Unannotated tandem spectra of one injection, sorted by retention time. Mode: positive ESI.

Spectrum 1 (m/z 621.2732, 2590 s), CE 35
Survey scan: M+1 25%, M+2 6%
mass/charge|int
487.2031|2
529.2081|3
533.2968|5
534.3815|1
561.2902|100
562.2313|19
589.2150|10
590.3049|2
593.2712|28
594.3528|5

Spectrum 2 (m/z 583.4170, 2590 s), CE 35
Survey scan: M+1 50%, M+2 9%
mass/charge|int
183.2153|2
185.1143|1
195.0315|2
203.2120|1
207.1298|2
209.2178|3
211.1890|2
219.1748|1
221.1520|11
223.1738|2
233.2408|2
235.1288|3
238.9220|1
247.2032|2
249.2737|1
261.2886|2
275.2783|2
283.2392|2
285.1489|1
291.2639|1
299.2888|1
331.3098|2
357.1450|1
364.3536|3
375.3071|2
377.3226|4
385.3355|5
399.3849|6
425.4447|10
438.4071|2
477.3572|4
491.3608|100
509.3666|1
527.3657|2
547.3831|2
565.4769|12

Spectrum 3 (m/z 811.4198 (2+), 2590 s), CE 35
mass/charge|int
308.2359|2
439.1734|2
456.2328|2
538.4037|1
555.3570|1
666.1521|12
667.0353|2
671.1801|1
679.8156|29
680.5842|29
681.4296|2
682.1720|1
722.6639|14
723.4648|3
727.8234|4
728.5404|1
736.5857|100
737.5546|16
780.1975|1
788.0564|18
788.9943|4
793.2420|6
794.0546|4
795.2438|1
801.6684|5
994.4687|3
995.5896|2
1065.5303|8
1066.5311|4
1136.5294|1
1164.5583|16
1165.5208|9
1166.6028|3
1221.5531|6
1222.5864|4
1223.6462|1

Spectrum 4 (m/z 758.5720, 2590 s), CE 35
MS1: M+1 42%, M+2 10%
mass/charge|int
269.2048|4
354.1268|7
379.0739|8
395.1427|6
417.1594|7
422.2645|5
441.2305|3
460.3964|10
478.6952|37
479.4495|10
490.4889|25
496.3693|100
502.3001|95
503.3069|5
504.9725|18
516.1294|7
517.9927|35
520.1896|4
540.2359|7
543.2895|15
565.6884|6
573.6685|9
575.6292|10
586.1434|4
596.2822|3
603.7894|5
610.4302|7
626.7344|2
642.5312|2
645.9802|2
660.6674|5
684.3192|4
704.9562|7
712.1797|6
739.6743|33
740.3349|14

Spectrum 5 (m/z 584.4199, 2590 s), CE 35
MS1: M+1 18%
mass/charge|int
195.1556|2
203.0845|3
207.2023|3
209.1843|4
221.1422|18
222.2550|2
235.2788|3
247.2682|2
249.2037|2
261.2934|3
275.2173|4
285.2511|2
287.2308|2
291.2825|4
331.0607|3
359.3892|2
364.3823|4
365.3182|2
375.4046|4
377.3268|6
385.3185|6
389.3924|2
390.3401|2
391.4106|2
399.3228|5
425.3636|14
426.3800|4
430.2632|2
443.3491|3
477.3352|6
491.3319|100
492.4233|38
509.1517|3
547.4743|2
565.3909|21
566.3904|8

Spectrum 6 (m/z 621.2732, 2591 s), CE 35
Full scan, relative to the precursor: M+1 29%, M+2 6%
mass/charge|int
487.3350|2
529.2578|2
533.3032|4
534.3324|2
561.2855|100
562.2625|19
589.2696|12
590.2696|2
593.2924|27
594.2867|7

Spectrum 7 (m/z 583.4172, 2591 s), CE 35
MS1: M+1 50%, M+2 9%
mass/charge|int
183.1578|1
195.1972|1
203.1371|2
209.2619|4
211.2397|1
221.2513|10
223.1683|2
225.2831|1
235.2882|2
237.2657|2
247.1870|3
249.2444|1
263.2137|2
265.1750|1
283.1910|1
285.3510|2
287.3226|2
289.3127|1
299.2360|2
311.2041|2
345.3774|1
357.2881|2
359.2816|2
364.3241|3
375.2712|3
377.2386|4
385.3391|4
399.3198|7
425.3782|8
438.3232|1
477.2850|5
491.3328|100
509.3355|1
527.2839|1
547.2839|3
565.4465|13

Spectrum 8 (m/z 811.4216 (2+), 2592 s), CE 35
mass/charge|int
308.2560|3
439.2432|2
456.1662|2
538.3661|2
555.2198|2
626.4412|2
658.1521|1
666.0794|12
666.8714|2
671.0483|2
671.9492|1
679.8759|31
680.6081|31
722.3473|6
723.0872|9
727.7086|5
728.5945|2
736.5740|100
737.5037|19
787.8107|11
788.6269|10
793.1712|8
794.0717|3
801.8262|7
994.4871|5
995.4501|2
1065.5177|7
1066.5193|5
1136.5574|1
1164.5198|18
1165.5123|9
1166.5488|5
1221.5499|6
1222.5043|5
1223.4702|2
1358.6937|1

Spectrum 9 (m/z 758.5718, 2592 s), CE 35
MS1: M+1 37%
mass/charge|int
264.8699|60
281.1637|10
293.2012|17
312.9767|16
421.4525|10
429.0447|13
444.0774|18
453.5562|19
469.0536|14
478.5265|62
487.1293|28
496.4740|98
501.8080|33
502.4406|100
516.9204|41
517.9583|54
546.4713|18
548.4781|18
573.3238|24
575.6249|39
586.3000|47
608.8642|16
617.2139|9
617.8215|9
621.6232|25
623.1104|11
630.7273|9
669.2499|7
697.7917|64
699.5192|17
705.2003|61
722.5914|39
727.3805|11
730.1463|12
739.9095|33
740.6771|13

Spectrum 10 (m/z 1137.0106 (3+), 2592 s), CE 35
mass/charge|int
357.0976|7
469.1187|8
629.3803|8
853.7258|7
879.5657|8
911.8079|13
962.7467|11
995.5682|8
997.5190|16
1001.8796|11
1008.8778|12
1010.8950|10
1031.6931|10
1041.2012|17
1054.4526|26
1079.6675|100
1080.8947|22
1091.6680|19
1106.8453|24
1109.5109|15
1110.4812|12
1111.2339|20
1119.7072|32
1120.3575|8
1213.3136|11
1286.4639|17
1287.2739|13
1368.6453|11
1443.8522|18
1444.5560|83
1462.5038|51
1463.2744|10
1465.6454|11
1518.5826|24
1521.2789|15
1560.9601|8

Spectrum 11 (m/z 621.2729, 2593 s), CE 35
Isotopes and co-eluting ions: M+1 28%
mass/charge|int
487.3720|2
529.2387|2
533.4083|4
534.3069|2
561.2713|100
562.2896|19
589.2731|11
590.4220|2
593.3303|28
594.4371|7

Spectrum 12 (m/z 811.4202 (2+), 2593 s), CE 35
mass/charge|int
308.1566|3
421.2430|1
439.2868|1
456.2443|2
538.4359|1
555.3278|2
665.8134|6
666.6266|6
680.0888|48
680.9905|9
722.6475|13
723.4212|3
727.5676|5
736.6224|100
737.4885|20
780.2042|2
788.1813|17
789.0883|4
793.0220|2
793.7452|7
794.5246|2
795.3553|1
801.7720|6
802.5129|1
994.5015|4
995.5833|2
1065.4702|5
1066.5105|3
1067.4771|1
1164.6273|17
1165.6671|9
1166.6354|3
1221.5787|7
1222.6658|5
1358.6536|2
1359.6957|1

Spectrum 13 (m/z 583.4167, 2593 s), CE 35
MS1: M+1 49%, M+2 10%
mass/charge|int
173.2044|1
183.1856|1
191.1449|1
195.1101|2
203.1684|2
209.1540|4
219.2438|2
221.1687|13
223.2080|2
247.1125|2
249.2370|2
261.2833|1
265.2240|1
275.2304|2
283.2668|1
285.1268|2
287.2128|2
289.2934|1
291.2488|1
311.3212|1
331.3869|1
359.2954|2
364.2983|2
371.3004|1
375.2825|3
377.3187|3
385.2512|4
390.2465|1
399.3790|6
425.3728|9
438.3622|2
477.4026|5
491.3220|100
509.4857|1
547.3687|2
565.5192|11

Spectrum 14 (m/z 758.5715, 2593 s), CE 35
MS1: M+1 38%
mass/charge|int
231.9870|10
263.2888|8
264.8278|2
281.0465|10
322.8846|9
337.3416|3
372.4384|9
446.2491|2
458.2890|2
478.3902|38
496.4509|100
502.3430|55
516.1379|30
518.1462|3
520.5343|11
521.2227|21
553.2448|11
573.3752|13
575.4714|4
586.2050|5
601.7873|6
611.1476|6
614.2950|18
634.1082|3
664.4771|4
675.2079|18
699.4865|7
730.3412|10
740.4166|24
741.8857|8
743.0466|28

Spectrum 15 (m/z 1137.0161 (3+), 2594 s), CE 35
mass/charge|int
356.2091|14
434.2062|6
609.1873|9
611.3445|10
763.3403|4
770.5095|2
837.6632|7
880.5852|11
908.9927|6
925.6469|4
944.7484|9
949.7758|3
962.6044|10
980.6066|4
992.4531|19
998.2910|10
999.4829|2
1005.6512|3
1011.8451|8
1031.7234|9
1051.3832|8
1065.5762|10
1079.6085|100
1101.4319|3
1109.8206|4
1119.7490|44
1233.6997|11
1282.7373|5
1286.2021|5
1368.6040|9
1444.2524|65
1445.1300|4
1447.2456|15

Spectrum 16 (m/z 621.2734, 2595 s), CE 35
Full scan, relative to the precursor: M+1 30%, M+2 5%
mass/charge|int
487.3331|2
529.1716|2
533.3028|4
561.2816|100
562.2677|19
589.2297|9
590.3188|2
593.2994|27
594.3109|6

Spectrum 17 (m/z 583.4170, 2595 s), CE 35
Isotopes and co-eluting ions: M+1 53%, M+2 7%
mass/charge|int
183.2216|2
187.1976|1
191.2312|1
195.1682|1
203.0796|2
207.1780|2
209.1997|3
221.1792|11
223.2171|2
235.1584|1
247.0996|3
259.1689|1
273.3010|1
275.2482|2
283.2662|2
285.2869|2
287.2936|2
311.3193|1
321.3503|1
349.3291|1
355.1713|1
359.2935|2
364.3791|2
375.3273|2
377.3197|3
385.3233|4
399.2419|5
413.2733|1
425.4060|8
430.3423|2
431.4935|1
438.3326|2
477.4293|4
491.3566|100
509.4527|2
565.4509|13

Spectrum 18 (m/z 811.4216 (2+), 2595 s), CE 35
mass/charge|int
308.1916|2
421.2197|1
439.3171|2
456.2401|2
538.3325|2
555.2415|2
626.2869|2
666.0026|13
666.9966|3
671.4737|2
679.8943|33
680.5732|30
722.3835|7
723.0632|7
727.7104|6
728.6490|2
736.5792|100
737.4780|17
787.8338|12
788.5593|10
789.4627|1
793.1632|8
793.9561|6
801.6796|6
994.4754|5
995.5042|2
1065.4862|7
1066.5298|4
1164.5854|16
1165.5675|11
1166.6047|3
1221.5859|6
1222.5886|5
1223.5248|2
1224.3959|1
1358.7023|2

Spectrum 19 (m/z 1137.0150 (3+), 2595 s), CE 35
mass/charge|int
487.3950|14
797.3541|13
863.4415|26
924.7051|12
935.9592|14
961.8318|11
962.7743|56
964.3113|11
967.2656|13
994.6633|43
1006.9688|26
1012.5139|23
1013.2947|16
1021.7778|17
1054.4963|15
1079.6719|94
1087.8950|27
1091.4434|13
1107.1968|11
1110.3309|43
1119.8862|70
1185.0490|19
1213.0024|20
1278.0474|11
1286.6182|20
1287.5161|12
1368.3512|22
1369.1017|15
1444.2230|70
1444.9960|100
1445.9830|21
1448.4186|13
1462.4838|13
1463.3021|15
1519.0077|17
1740.0265|11

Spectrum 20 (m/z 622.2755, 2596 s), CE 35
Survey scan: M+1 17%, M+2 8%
mass/charge|int
487.2123|2
488.2670|1
529.1911|2
530.2320|1
533.3307|5
534.2751|2
561.3027|100
562.2916|53
563.2679|4
589.2882|10
590.2855|6
593.3206|27
594.2864|15
595.2883|1

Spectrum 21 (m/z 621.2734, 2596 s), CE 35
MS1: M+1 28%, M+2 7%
mass/charge|int
487.2686|2
529.1787|3
533.3526|5
534.3132|1
561.3248|100
562.3090|20
589.2590|12
590.3744|2
593.3264|27
594.3124|7

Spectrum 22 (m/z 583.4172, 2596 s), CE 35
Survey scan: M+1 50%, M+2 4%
mass/charge|int
183.1862|2
187.1347|1
195.2012|1
207.1649|3
209.1346|3
211.1993|1
221.1797|11
223.1679|1
235.2230|2
237.2550|1
247.1385|3
249.2585|1
261.1465|1
275.3046|1
287.1987|2
289.2268|1
311.2242|1
331.3515|1
357.3157|1
359.2502|2
364.3992|2
375.2768|3
377.1565|3
385.3660|6
389.3044|1
390.3396|1
399.3634|6
425.3413|11
430.3513|2
438.4182|1
477.3401|5
491.3300|100
509.3472|1
527.3156|1
547.3259|2
565.3431|15

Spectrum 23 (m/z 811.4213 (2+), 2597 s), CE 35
mass/charge|int
308.2663|3
421.2909|2
439.2908|2
456.2331|2
538.3835|1
665.7847|7
666.4796|8
671.1136|1
679.9337|34
680.6299|21
682.3325|1
722.6397|11
723.5340|3
727.7282|5
728.6953|2
736.5582|100
737.4948|19
788.0842|19
789.0630|5
793.1878|7
793.9990|5
801.6445|7
994.5218|4
995.5466|2
1037.5663|1
1065.5238|7
1066.5616|3
1067.5010|1
1164.5659|18
1165.5333|11
1166.6156|3
1221.6016|6
1222.6399|4
1223.6392|2
1359.5751|1

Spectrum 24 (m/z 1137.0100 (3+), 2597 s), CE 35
mass/charge|int
378.0246|13
469.2045|15
486.3204|15
510.6454|8
562.4181|9
668.4537|15
678.7176|12
717.5267|25
750.3896|9
779.5016|11
820.3019|10
852.5405|10
863.1721|21
877.9293|53
989.1582|10
994.2554|44
1008.8678|10
1010.9702|7
1032.0117|8
1039.8093|20
1040.5076|42
1051.7128|16
1079.7859|100
1091.3278|49
1104.3551|13
1109.5226|42
1110.1416|11
1119.3682|40
1120.0229|14
1121.0076|10
1210.3782|10
1213.3022|28
1402.8190|28
1444.2089|29
1448.6024|9
1500.9442|16

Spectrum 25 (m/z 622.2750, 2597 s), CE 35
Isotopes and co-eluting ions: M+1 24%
mass/charge|int
487.3113|2
529.2339|2
530.2242|1
533.3298|4
534.3478|2
561.3266|100
562.3030|43
563.2654|3
589.2463|11
590.3552|4
593.2888|29
594.3076|13

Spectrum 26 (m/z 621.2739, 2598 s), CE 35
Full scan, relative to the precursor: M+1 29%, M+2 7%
mass/charge|int
487.2576|2
529.1816|2
533.3264|4
534.3854|1
561.3234|100
562.2562|20
589.2270|10
590.2685|2
593.3431|26
594.4264|5

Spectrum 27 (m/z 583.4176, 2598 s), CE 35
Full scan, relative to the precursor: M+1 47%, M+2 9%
mass/charge|int
171.1269|2
183.2022|2
195.1109|2
197.1880|2
203.1963|2
206.9558|1
209.1176|3
221.2071|10
223.1439|2
235.2690|3
247.2305|3
259.2841|2
261.3099|3
275.2365|2
283.1972|2
287.2295|2
291.2549|1
299.1546|1
331.1826|2
357.3548|2
364.3588|3
375.2759|2
377.2497|3
385.3947|5
390.3587|1
399.3172|6
403.2509|1
411.4150|1
425.3411|9
438.2246|3
477.3763|4
491.4221|100
504.3155|2
509.2883|1
547.4911|2
565.3627|11

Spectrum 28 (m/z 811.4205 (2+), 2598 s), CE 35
mass/charge|int
308.0571|3
439.2297|2
456.2232|2
555.3264|1
665.8194|8
666.5182|9
671.0693|2
671.9592|2
680.1039|54
680.9876|10
722.6093|13
723.5071|4
727.7322|5
728.4223|2
736.5703|100
737.4884|19
780.3480|1
788.1434|21
789.0681|5
792.9644|5
793.6465|5
794.3671|2
801.4111|3
802.0382|5
994.5341|4
995.5148|2
1065.4541|7
1066.5067|4
1067.4960|2
1164.5225|19
1165.5457|9
1166.6052|3
1221.5901|7
1222.5712|5
1223.6155|2
1358.6459|2

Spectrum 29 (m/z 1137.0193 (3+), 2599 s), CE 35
mass/charge|int
469.2042|28
525.2401|15
629.2166|12
775.5780|12
820.3900|10
894.5452|9
963.3134|13
1006.4264|15
1024.5980|11
1041.0013|11
1064.8248|18
1079.4866|46
1080.3569|27
1091.8147|11
1093.5354|40
1108.6213|12
1109.7333|14
1119.7981|21
1127.4393|20
1212.7772|43
1213.3942|18
1219.0845|13
1286.7480|52
1287.4253|16
1288.8562|13
1303.5984|28
1367.2933|11
1368.2166|11
1368.8214|15
1411.3741|16
1444.2645|100
1444.9613|99
1462.6915|31
1463.7220|18
1519.0178|14
1560.5653|16

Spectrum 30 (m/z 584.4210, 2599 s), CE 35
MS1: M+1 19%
mass/charge|int
175.2050|2
183.2049|2
195.2446|2
209.2621|5
221.1029|14
222.2236|2
235.2616|3
247.1927|4
249.2431|2
261.2736|2
263.3191|2
265.2353|2
283.2869|2
285.2018|2
287.2238|3
357.2888|2
359.2338|3
364.3542|2
375.3087|3
377.3127|7
385.2802|6
390.3212|3
391.3882|2
399.2726|6
403.3865|2
425.3099|11
426.2689|3
443.3295|2
477.4374|5
478.3896|2
491.3705|100
492.3489|34
509.4748|2
547.4022|2
565.3600|20
566.4948|9

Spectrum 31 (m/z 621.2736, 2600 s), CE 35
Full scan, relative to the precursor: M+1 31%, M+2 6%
mass/charge|int
487.3013|2
529.1459|2
533.3930|5
534.4266|1
561.3029|100
562.3005|21
589.2718|10
590.2651|2
593.3613|28
594.3325|7

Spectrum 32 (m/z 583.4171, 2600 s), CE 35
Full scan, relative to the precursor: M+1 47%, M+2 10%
mass/charge|int
175.0421|2
183.1616|2
185.0003|2
187.0300|2
195.0829|2
203.2340|2
207.1269|2
209.1676|4
221.2149|14
223.1900|2
235.1689|1
247.2757|3
259.1548|1
261.3005|2
275.1224|3
285.2650|1
287.1520|2
291.0172|2
329.3389|1
331.3655|1
357.4167|2
359.3307|2
364.2931|3
375.4175|2
377.3405|5
385.3445|5
390.3295|2
399.3413|8
425.3704|8
438.4140|2
477.3135|3
491.3243|100
504.4276|2
527.5139|2
547.4332|1
565.3571|12

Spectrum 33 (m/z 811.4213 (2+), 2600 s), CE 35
mass/charge|int
308.1645|3
456.3033|2
537.9850|2
555.3577|1
626.3098|1
666.0500|12
666.9544|3
671.0722|1
680.0966|48
681.0792|6
722.6642|13
723.6055|3
727.8602|6
728.8088|1
736.5701|100
737.5431|14
780.6210|1
788.1299|17
788.9715|3
793.2260|8
794.0732|4
795.0998|1
801.6949|6
802.5226|1
994.4206|4
995.5945|2
1065.5050|7
1066.5769|5
1067.5996|1
1164.5238|15
1165.6050|10
1166.5934|3
1221.5826|7
1222.6738|4
1223.6750|1
1358.6561|1

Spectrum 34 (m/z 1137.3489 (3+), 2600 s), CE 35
mass/charge|int
480.1114|8
487.3585|6
719.2636|4
740.2358|9
768.3422|4
807.5360|4
810.6619|4
893.3071|4
895.6805|7
926.3649|6
939.8545|6
953.6193|6
962.7949|7
1000.9923|12
1006.8961|13
1018.7880|6
1031.6642|12
1035.9022|7
1052.4651|8
1053.5507|6
1055.3424|4
1058.2987|4
1060.8444|6
1079.7377|100
1105.5513|8
1111.0767|7
1119.6710|17
1171.9768|6
1224.6173|4
1286.7095|16
1288.7188|6
1462.2560|33
1518.9316|3
1559.6669|4
1577.6703|6
1652.4904|5

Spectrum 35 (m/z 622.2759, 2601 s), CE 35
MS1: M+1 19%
mass/charge|int
487.2119|2
529.2953|2
530.1874|1
533.3166|4
534.3736|4
561.3074|100
562.2991|55
563.3721|5
589.2147|11
590.2681|6
593.3233|27
594.2960|17
595.4263|2

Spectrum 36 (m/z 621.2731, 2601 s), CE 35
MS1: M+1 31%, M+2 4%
mass/charge|int
487.2919|2
529.1830|2
533.3270|5
561.2438|100
562.2718|18
589.2552|11
590.2755|1
593.3353|26
594.3452|6

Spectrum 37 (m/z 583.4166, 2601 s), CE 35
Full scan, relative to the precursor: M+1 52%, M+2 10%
mass/charge|int
175.1588|2
183.1010|1
187.1254|1
197.2230|2
203.1182|3
207.2630|3
209.2148|3
211.1500|2
221.1065|11
223.2306|1
247.2308|2
249.3120|1
251.2393|1
263.2324|2
265.3224|1
275.2065|2
285.3237|1
287.2439|1
289.0612|2
299.2823|2
349.3289|1
357.3147|2
359.2838|2
364.3406|3
375.3176|3
377.2661|4
385.4522|3
390.4120|1
391.2119|1
399.3155|8
403.3719|1
425.3531|10
430.4673|2
477.3912|4
491.3487|100
565.3687|12

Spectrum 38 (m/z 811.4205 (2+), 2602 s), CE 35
mass/charge|int
308.2263|2
421.2385|1
439.4828|1
456.2336|2
538.3881|2
626.4201|1
665.8425|9
666.5968|7
680.0677|46
681.0135|11
722.5927|11
723.4787|2
727.6519|4
728.3275|2
729.0129|1
736.5894|100
737.4944|18
780.1546|2
788.1284|17
789.1072|4
793.2457|7
794.0207|4
801.8273|7
994.5186|3
995.5405|2
1065.5209|6
1066.5303|4
1067.6140|1
1136.5969|1
1164.5155|18
1165.5549|9
1166.5491|3
1221.5935|6
1222.5509|5
1223.5173|2
1358.5614|2

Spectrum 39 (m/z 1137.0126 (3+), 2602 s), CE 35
mass/charge|int
429.5474|7
641.1479|8
650.6691|7
672.4424|8
696.7289|5
762.8876|2
797.2007|4
801.2789|9
819.3986|8
876.5721|4
894.5417|7
905.5011|5
925.7271|8
962.4524|4
966.5790|6
980.3300|3
988.9492|5
997.6998|4
1008.6821|33
1010.5878|3
1023.3070|14
1023.9399|10
1034.2719|3
1067.9652|6
1079.6675|100
1091.5739|11
1109.6874|7
1119.6428|15
1122.0662|11
1268.6936|10
1375.4382|3
1415.5122|7
1462.6564|27
1486.2479|14

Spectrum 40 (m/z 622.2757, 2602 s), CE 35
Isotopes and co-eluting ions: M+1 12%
mass/charge|int
487.3142|2
529.2325|3
530.2731|1
533.3019|4
534.3532|2
561.2790|100
562.2766|50
563.3586|4
589.2331|10
590.2773|6
593.2910|27
594.3168|14
595.3793|1

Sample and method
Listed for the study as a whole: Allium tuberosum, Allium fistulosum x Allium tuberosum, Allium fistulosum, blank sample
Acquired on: LTQ-FT (Thermo Fisher Scientific)
Sample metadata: tissue: leaf; cultivar: Kinumidori; organism: Allium tuberosum
Dataset: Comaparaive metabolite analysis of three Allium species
